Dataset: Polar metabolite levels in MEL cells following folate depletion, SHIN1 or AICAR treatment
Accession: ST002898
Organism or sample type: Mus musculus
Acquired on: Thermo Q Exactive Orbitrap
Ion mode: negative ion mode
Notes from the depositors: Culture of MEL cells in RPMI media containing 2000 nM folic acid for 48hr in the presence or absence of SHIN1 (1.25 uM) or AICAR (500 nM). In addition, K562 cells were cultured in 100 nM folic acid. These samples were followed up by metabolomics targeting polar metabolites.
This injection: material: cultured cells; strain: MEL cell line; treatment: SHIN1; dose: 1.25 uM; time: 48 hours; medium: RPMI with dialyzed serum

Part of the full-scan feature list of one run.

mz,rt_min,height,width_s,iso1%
292.030,6.28,9.5e4,23,-
351.020,6.28,9.2e4,30,-
383.046,6.30,9.5e5,29,14
115.003,6.30,8.0e5,17,-
203.082,6.30,7.0e5,20,15
289.037,6.30,4.1e5,32,-
185.020,6.30,3.4e5,63,-
362.041,6.30,3.2e5,32,-
409.043,6.30,2.2e5,29,-
247.062,6.30,9.7e4,14,-
288.041,6.30,8.4e4,30,-
391.069,6.30,7.7e4,16,-
350.062,6.30,6.7e4,23,-
228.993,6.33,2.9e5,27,-
366.039,6.33,9.4e4,30,-
148.043,6.35,2.5e5,23,-
337.041,6.35,2.5e5,48,-
234.033,6.35,1.7e5,43,21
153.067,6.35,1.1e5,16,-
156.030,6.37,9.0e5,65,-
236.004,6.37,8.2e5,71,-
229.082,6.37,3.7e5,46,12
154.057,6.37,3.2e5,23,-
353.036,6.37,2.0e5,40,-
209.030,6.37,1.9e5,45,-
419.063,6.37,1.3e5,10,-
141.006,6.37,9.4e4,53,-
85.999,6.37,7.9e4,25,-
327.056,6.37,6.9e4,52,-
401.100,6.37,6.1e4,17,-
165.029,6.40,1.3e5,68,-
255.012,6.40,6.5e4,48,-
373.062,6.42,8.4e4,35,-
133.014,6.45,8.4e5,14,-
243.014,6.45,1.5e5,38,-
164.028,6.47,5.7e5,61,-
115.003,6.57,6.5e5,7,-
187.042,6.57,5.4e5,38,-
334.046,6.57,1.8e5,58,-
261.042,6.59,9.9e5,38,11
